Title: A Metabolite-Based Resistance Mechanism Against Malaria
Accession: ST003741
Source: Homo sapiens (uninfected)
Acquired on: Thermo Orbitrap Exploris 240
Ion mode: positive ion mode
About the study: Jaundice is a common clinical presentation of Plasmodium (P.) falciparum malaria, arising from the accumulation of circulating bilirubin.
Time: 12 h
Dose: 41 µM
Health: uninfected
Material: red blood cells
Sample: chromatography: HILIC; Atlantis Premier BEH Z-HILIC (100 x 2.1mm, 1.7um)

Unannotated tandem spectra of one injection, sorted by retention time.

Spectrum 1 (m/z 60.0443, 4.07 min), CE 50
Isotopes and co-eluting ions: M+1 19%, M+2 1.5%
42.034;14
43.018;366
60.044;999

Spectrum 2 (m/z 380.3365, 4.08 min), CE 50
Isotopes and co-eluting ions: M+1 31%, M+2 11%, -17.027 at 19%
75.641;867
162.598;999
301.324;832
362.190;815

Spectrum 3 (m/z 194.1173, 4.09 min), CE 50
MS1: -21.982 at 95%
58.065;205
68.053;159
107.049;251
135.044;999
194.118;622

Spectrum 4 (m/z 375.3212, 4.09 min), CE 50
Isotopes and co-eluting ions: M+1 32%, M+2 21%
71.939;801
84.447;999
312.779;953

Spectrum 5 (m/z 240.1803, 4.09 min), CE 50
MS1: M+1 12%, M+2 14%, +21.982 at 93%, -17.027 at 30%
94.548;815
102.571;875
112.284;958
126.876;776
152.053;999

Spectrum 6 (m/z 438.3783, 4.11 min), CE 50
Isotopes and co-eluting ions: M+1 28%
80.253;484
80.650;446
89.060;999
89.426;572
101.157;520
115.578;519
127.623;498
132.657;508
133.086;721
235.421;569

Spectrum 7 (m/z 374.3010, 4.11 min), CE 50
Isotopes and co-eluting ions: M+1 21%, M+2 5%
50.960;839
118.792;843
123.101;868
128.915;999
175.763;841
199.681;839
290.593;918
356.617;784

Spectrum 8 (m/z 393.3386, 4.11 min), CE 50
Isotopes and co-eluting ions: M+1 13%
141.998;120
250.158;102
251.167;170
322.252;999

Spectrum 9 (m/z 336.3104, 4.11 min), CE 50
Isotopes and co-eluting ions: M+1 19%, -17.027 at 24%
56.190;825
57.106;789
62.896;893
88.396;832
99.082;931
111.445;924
114.745;999
118.515;865

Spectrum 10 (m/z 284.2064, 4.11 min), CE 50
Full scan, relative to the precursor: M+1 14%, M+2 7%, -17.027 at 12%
52.200;936
81.325;905
155.798;984
269.772;999
282.138;979

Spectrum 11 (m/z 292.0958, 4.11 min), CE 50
67.546;999
70.881;853
76.480;890
79.799;981
114.171;994

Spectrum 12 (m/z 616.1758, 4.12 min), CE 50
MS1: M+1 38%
467.098;22
468.106;63
481.106;19
482.119;92
483.127;129
495.127;23
496.133;45
497.142;501
498.150;827
498.220;18
557.051;17
557.163;757
557.275;20
616.176;999

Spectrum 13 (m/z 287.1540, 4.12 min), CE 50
66.056;181
78.017;179
81.070;319
97.005;452
111.021;253
177.067;938
180.081;999

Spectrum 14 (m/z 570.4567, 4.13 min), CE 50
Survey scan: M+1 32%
68.483;506
89.060;999
93.242;505
99.374;460

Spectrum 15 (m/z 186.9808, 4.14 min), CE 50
43.006;628
58.065;999
71.998;758

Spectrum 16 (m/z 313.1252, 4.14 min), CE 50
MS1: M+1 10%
53.933;336
137.046;999
244.216;342
279.217;384

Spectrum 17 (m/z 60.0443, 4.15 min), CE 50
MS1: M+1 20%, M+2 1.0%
42.034;12
43.018;359
60.044;999

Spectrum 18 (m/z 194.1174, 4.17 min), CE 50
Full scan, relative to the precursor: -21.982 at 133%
58.065;158
106.003;133
115.897;140
135.044;999
194.118;407

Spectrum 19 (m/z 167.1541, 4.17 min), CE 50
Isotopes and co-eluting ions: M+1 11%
48.433;274
89.053;286
103.250;255
167.154;999

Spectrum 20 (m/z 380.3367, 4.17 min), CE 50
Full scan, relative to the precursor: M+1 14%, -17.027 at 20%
61.314;745
70.462;897
138.721;999
153.342;872
160.206;829
246.819;871
310.859;983

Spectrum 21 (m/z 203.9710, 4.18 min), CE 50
60.081;170
85.028;999
116.952;60
145.049;70

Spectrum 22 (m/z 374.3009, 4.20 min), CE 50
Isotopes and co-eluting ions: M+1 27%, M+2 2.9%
52.711;999
53.083;893
62.757;870
94.722;925
118.715;908
137.354;845

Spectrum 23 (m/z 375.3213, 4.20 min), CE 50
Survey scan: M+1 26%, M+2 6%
52.241;793
75.175;806
84.580;999
85.974;779
94.511;907
95.362;850
148.553;858
233.812;850
252.515;815

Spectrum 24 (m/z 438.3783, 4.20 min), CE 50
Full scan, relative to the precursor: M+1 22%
58.162;738
89.060;999
94.984;772
146.201;616
185.514;611
185.950;538
272.441;644
362.594;596

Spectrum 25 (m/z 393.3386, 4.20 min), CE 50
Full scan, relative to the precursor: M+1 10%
236.144;99
250.160;152
251.168;300
322.252;999

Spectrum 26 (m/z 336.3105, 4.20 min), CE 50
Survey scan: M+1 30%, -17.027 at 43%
54.862;721
82.730;786
144.341;999
174.925;680
196.641;748
266.321;800
334.583;750

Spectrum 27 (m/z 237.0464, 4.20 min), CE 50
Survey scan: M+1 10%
66.210;532
163.010;610
237.048;999

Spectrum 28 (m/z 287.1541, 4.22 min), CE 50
97.005;437
111.020;222
177.068;771
180.064;206
180.080;999

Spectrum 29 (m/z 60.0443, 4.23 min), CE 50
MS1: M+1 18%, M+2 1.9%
42.034;12
43.018;366
60.044;999

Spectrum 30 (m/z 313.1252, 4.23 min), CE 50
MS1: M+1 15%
96.280;216
113.148;212
137.046;999
223.857;193
249.651;187
252.660;200

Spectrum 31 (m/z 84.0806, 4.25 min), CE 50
42.034;999

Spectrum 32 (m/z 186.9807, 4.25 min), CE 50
43.971;558
119.976;999
154.948;645

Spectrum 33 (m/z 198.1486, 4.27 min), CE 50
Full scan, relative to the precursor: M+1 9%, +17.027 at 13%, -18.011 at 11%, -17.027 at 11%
48.207;421
55.309;318
55.400;414
63.432;315
66.592;377
67.990;353
73.016;397
95.297;423
109.222;386
198.150;999

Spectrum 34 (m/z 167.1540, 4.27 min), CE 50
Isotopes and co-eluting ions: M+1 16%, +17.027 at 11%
45.114;174
45.184;166
46.776;193
54.673;202
55.351;187
56.696;166
63.850;190
63.946;212
65.280;195
82.607;190
126.725;202
167.155;999

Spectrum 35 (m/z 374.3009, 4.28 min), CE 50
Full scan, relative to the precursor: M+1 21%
55.399;793
128.248;858
134.492;755
135.724;999
342.037;796

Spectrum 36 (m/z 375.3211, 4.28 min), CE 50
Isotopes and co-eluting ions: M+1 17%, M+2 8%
52.436;917
56.105;858
60.202;836
62.372;795
64.935;790
65.598;999
83.658;945
328.712;891

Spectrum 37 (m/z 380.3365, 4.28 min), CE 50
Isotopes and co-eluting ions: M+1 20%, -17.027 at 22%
52.619;928
53.351;907
57.229;853
57.644;875
67.368;905
67.470;999
78.592;913
84.525;876
90.847;989
145.297;911
195.643;922

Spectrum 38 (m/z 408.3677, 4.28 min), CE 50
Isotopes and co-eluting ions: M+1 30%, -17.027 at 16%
57.923;815
67.835;768
94.550;852
94.579;999
116.652;888

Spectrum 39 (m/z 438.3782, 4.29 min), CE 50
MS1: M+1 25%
57.889;515
89.060;999
99.014;448
393.043;402

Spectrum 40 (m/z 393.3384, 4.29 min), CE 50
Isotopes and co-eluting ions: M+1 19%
60.371;99
75.663;114
91.852;92
109.852;92
154.466;119
174.576;106
251.168;265
256.531;102
322.253;999

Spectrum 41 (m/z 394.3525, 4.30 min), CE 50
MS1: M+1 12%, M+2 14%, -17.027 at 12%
61.081;503
94.971;388
323.258;999
394.348;719

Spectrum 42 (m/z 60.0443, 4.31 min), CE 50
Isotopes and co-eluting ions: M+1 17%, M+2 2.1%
42.034;12
43.018;366
60.044;999

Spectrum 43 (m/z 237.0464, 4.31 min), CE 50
60.054;524
94.968;620
163.010;929
237.047;999

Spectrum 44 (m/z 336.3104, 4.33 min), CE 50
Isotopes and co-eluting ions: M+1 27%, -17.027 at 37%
50.496;908
55.144;945
57.069;868
80.519;999
117.479;885
203.018;882

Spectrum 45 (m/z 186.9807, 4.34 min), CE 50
46.065;413
50.019;414
88.022;473
118.967;720
119.976;999

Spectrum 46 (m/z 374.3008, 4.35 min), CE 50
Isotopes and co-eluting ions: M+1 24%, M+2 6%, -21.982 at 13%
115.421;961
185.996;974
353.455;999

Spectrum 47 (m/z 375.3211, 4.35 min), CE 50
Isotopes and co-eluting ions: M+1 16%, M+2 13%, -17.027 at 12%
53.416;765
76.474;854
132.350;999
155.732;809
165.387;872
298.167;871

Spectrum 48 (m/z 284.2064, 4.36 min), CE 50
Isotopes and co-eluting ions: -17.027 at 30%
173.475;999
241.495;882

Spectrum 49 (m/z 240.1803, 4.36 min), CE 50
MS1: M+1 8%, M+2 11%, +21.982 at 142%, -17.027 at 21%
51.105;996
86.049;774
89.320;999
89.328;924
160.516;868
176.812;916
211.505;980

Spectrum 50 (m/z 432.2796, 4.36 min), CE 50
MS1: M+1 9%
54.173;985
84.577;956
87.449;957
158.297;913
158.445;999
207.433;952
208.863;913

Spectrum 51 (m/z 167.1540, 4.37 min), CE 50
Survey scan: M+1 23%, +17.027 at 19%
42.598;266
48.082;256
48.205;256
48.247;243
54.267;239
56.165;296
57.334;270
95.144;305
167.155;999

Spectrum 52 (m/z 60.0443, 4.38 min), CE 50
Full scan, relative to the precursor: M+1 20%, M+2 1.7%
42.034;13
43.018;355
60.044;999

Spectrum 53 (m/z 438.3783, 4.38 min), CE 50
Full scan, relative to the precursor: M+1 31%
75.936;549
89.060;999
96.074;445
170.883;464
207.870;491
373.707;461

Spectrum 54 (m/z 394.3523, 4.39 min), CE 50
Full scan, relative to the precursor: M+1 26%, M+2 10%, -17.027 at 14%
81.528;862
139.673;836
198.963;999

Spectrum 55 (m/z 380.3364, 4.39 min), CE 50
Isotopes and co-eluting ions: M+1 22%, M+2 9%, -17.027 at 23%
50.599;791
51.443;811
66.160;872
71.195;794
84.594;790
87.410;897
128.931;835
298.957;829
368.833;999

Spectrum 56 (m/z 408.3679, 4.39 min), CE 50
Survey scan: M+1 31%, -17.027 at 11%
57.774;672
69.759;693
94.278;586
100.467;595
170.827;694
228.432;999
228.689;633
311.317;654

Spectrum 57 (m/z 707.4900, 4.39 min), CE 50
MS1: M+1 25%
100.060;276
327.078;999
383.140;825
439.203;804
495.268;910
551.330;903
592.972;346
607.392;408

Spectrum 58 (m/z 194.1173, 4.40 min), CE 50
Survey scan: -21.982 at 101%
58.065;259
70.910;166
107.049;206
135.044;999
194.117;666

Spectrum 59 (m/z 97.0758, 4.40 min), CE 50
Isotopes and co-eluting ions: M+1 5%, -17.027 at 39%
58.531;69
97.076;999

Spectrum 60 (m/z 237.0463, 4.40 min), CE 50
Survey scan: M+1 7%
72.898;373
163.010;800
172.842;373
237.048;999

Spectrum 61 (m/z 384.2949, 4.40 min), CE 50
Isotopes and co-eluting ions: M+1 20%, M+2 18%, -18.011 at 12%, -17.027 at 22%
92.406;888
152.304;999
355.406;984

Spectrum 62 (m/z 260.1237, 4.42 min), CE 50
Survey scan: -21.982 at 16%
58.065;551
59.073;640
60.081;498
76.009;506
228.099;584
260.126;999

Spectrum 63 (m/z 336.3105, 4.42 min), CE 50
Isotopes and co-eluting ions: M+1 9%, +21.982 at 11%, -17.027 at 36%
81.231;747
96.760;999
102.536;844
138.371;839
183.480;932
211.853;863
277.662;873

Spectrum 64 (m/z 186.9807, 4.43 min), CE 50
118.967;866
119.975;999
134.028;535

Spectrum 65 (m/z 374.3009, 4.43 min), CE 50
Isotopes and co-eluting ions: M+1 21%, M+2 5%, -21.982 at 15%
50.405;775
50.652;757
52.083;808
94.709;843
115.024;999
278.580;927
279.606;851

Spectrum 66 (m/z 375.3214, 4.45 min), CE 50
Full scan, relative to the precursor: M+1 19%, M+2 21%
64.221;913
89.409;999
218.216;859

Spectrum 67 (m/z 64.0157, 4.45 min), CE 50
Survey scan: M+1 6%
40.668;841
46.423;999
50.481;789

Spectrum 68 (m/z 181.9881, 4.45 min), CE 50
49.544;786
62.790;782
69.106;999
77.682;850
94.989;764
101.678;818
110.384;927
114.238;743
127.431;866
151.102;792

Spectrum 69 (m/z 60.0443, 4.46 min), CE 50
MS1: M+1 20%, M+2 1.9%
42.034;15
43.018;368
60.044;999

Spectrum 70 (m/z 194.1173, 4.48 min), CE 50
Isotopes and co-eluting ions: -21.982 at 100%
58.065;331
107.049;250
135.044;999
162.843;158
194.117;588

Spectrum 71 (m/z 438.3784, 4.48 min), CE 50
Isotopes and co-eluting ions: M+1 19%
61.804;472
89.060;999
102.565;435
104.038;416
113.836;400
427.231;533

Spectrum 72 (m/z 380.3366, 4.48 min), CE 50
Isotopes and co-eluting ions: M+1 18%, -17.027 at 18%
58.558;854
84.086;866
97.093;786
128.506;802
278.896;919
306.658;999

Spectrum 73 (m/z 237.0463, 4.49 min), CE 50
60.987;385
135.976;432
163.011;999
237.046;639

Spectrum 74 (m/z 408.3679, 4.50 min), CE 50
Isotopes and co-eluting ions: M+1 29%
126.154;844
183.827;961
211.084;880
216.054;941
277.952;999

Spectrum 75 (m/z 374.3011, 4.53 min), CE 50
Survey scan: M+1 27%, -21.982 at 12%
60.729;835
66.231;930
94.656;999
101.320;868
119.058;924
181.597;852
228.420;890
259.556;983

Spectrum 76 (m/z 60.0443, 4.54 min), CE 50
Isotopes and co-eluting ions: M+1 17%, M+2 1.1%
42.034;11
43.018;357
60.044;999

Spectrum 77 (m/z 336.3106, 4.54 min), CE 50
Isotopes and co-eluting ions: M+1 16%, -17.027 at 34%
64.680;999
108.126;894
109.640;839
157.167;823
186.353;849

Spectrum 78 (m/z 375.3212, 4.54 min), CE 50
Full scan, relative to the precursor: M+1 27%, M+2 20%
50.356;931
109.295;999
154.678;778

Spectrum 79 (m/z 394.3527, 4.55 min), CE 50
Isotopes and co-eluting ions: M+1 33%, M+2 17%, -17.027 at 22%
56.045;649
262.789;633
327.193;778
394.348;999

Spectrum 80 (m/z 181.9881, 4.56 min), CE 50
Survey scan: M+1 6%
50.829;795
70.113;793
74.789;840
96.972;999
113.750;737

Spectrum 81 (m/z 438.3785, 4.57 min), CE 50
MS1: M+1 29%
63.510;755
72.065;653
89.060;999
138.202;759
187.427;623
264.246;751
272.570;656

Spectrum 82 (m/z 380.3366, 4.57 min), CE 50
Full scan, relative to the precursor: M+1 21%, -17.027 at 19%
142.174;909
168.139;782
206.953;986
224.921;999

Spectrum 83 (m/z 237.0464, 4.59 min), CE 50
98.909;999
125.066;822
137.788;748
141.497;817
237.047;936

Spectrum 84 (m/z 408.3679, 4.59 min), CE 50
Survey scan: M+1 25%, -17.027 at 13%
62.571;802
72.762;797
89.608;996
280.033;938
381.080;999
404.071;978

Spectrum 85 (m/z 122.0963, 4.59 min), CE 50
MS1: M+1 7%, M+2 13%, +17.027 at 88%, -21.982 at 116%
96.992;56
122.096;999

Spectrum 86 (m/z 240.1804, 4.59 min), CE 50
52.673;953
53.896;872
57.177;965
59.911;938
71.158;940
142.544;945
182.458;999

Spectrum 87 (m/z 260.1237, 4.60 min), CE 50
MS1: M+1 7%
51.908;494
58.065;939
60.081;842
194.160;503
212.030;460
228.099;999

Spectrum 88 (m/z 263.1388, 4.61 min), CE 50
58.018;440
60.081;819
85.028;999
130.066;856
132.892;501
149.868;467

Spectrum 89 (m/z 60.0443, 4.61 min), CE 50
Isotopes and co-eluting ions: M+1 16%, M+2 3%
42.034;11
43.018;355
60.044;999

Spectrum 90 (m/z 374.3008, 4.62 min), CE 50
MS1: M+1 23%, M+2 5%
61.466;863
107.039;999

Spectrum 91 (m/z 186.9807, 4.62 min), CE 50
59.032;583
118.968;999
141.864;588
